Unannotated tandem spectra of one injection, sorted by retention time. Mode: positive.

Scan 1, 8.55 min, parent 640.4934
(640.494,100)|(521.988,7)|(435.829,8)|(420.281,11)|(411.878,7)|(324.206,9)|(250.180,16)|(159.138,9)|(147.118,7)|(137.129,7)

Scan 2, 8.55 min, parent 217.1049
(217.104,100)|(90.970,6)

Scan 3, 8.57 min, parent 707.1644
(707.170,100)|(704.543,6)|(704.450,5)|(625.335,5)|(418.319,5)|(361.220,5)|(360.029,5)|(357.078,6)|(229.223,5)|(175.139,4)

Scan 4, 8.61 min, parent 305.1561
(305.157,100)|(287.195,2)|(287.047,3)|(264.893,4)|(242.848,4)|(215.886,5)|(212.238,7)

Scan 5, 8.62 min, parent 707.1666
(707.171,100)|(705.537,17)|(705.059,20)|(655.448,17)|(373.352,27)|(357.085,23)|(340.328,19)|(198.997,20)|(173.155,16)|(157.085,20)

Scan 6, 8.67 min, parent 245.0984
(245.099,100)|(198.009,3)|(160.971,10)|(124.085,5)

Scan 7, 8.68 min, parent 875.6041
(875.599,100)|(873.848,7)|(871.744,6)|(819.851,7)|(776.043,7)|(390.891,6)|(331.261,7)|(285.809,6)|(208.911,10)|(117.092,6)

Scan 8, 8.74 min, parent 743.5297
(743.529,100)|(661.455,5)|(523.383,3)|(347.129,3)|(313.207,3)|(228.211,4)|(195.126,3)|(143.107,2)|(113.057,3)|(99.079,3)

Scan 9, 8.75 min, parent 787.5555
(787.549,100)|(569.307,6)|(484.316,10)|(452.713,9)|(439.261,8)|(414.976,6)|(351.261,7)|(224.163,8)|(219.126,9)|(149.132,6)

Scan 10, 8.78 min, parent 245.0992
(245.097,100)|(231.533,3)|(226.173,13)

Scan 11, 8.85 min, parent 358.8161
(357.228,92)|(341.805,9)|(323.122,50)|(313.200,36)|(208.905,98)|(205.129,37)|(190.897,100)|(180.931,48)|(119.087,49)

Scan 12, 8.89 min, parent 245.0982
(245.101,100)|(203.895,18)|(154.954,7)|(124.087,45)|(107.964,15)

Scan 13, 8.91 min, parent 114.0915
(114.210,11)|(114.091,100)|(114.066,4)|(113.065,26)

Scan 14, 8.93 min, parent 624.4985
(624.499,100)|(543.380,8)|(408.271,7)|(406.309,10)|(402.335,10)|(376.289,16)|(334.270,13)|(309.232,9)|(190.903,6)|(117.094,7)

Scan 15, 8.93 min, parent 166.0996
(126.077,100)

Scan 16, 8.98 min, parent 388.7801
(387.234,71)|(371.245,97)|(369.007,73)|(343.775,87)|(263.262,83)|(219.073,95)|(181.161,97)|(178.115,100)|(167.056,69)|(153.091,77)

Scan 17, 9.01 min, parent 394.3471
(370.811,45)|(353.229,54)|(335.174,66)|(323.278,84)|(322.270,73)|(313.241,56)|(309.065,80)|(300.826,57)|(107.962,100)|(90.977,75)

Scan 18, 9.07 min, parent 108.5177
(93.054,100)

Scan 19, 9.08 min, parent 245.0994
(245.099,100)|(227.098,15)|(226.174,8)|(204.107,9)|(183.094,13)|(164.925,9)|(159.087,10)|(107.969,9)|(99.049,21)

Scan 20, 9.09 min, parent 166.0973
(126.061,55)|(124.088,100)

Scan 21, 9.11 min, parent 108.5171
(93.057,100)

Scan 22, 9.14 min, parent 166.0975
(166.100,100)|(138.111,14)|(125.106,10)|(124.085,35)|(81.076,41)

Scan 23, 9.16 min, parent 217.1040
(217.107,100)|(80.949,10)

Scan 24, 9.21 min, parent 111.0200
(108.516,100)

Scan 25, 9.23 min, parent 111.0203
(109.022,84)|(100.014,75)|(97.010,100)

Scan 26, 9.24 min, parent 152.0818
(135.104,100)

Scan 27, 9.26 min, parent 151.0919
(151.089,100)|(134.068,23)|(121.984,17)|(118.970,26)|(97.088,36)|(82.944,34)

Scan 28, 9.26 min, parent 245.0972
(245.099,100)|(223.008,13)|(165.112,5)|(164.117,14)|(151.980,14)|(90.977,14)

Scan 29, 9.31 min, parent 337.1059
(337.106,70)|(335.228,24)|(335.150,56)|(321.148,55)|(319.277,36)|(296.332,100)|(295.159,11)|(156.140,56)

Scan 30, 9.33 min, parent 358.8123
(357.268,65)|(357.216,33)|(356.131,22)|(329.659,26)|(208.917,48)|(190.901,100)|(188.906,24)|(184.887,55)|(123.112,43)|(104.994,37)

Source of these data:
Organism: Homo sapiens
Instrument: maXis
Preparation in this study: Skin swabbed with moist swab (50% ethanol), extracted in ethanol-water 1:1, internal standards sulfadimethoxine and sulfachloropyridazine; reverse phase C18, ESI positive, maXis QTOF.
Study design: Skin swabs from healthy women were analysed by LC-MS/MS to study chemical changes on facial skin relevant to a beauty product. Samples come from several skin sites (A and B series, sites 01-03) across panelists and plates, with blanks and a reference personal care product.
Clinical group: healthy
Extract: ethanol-water 1:1
Material: facial skin swab
Method: C18 reverse phase, ESI positive, maXis
Project: Shiseido skin samples
MassIVE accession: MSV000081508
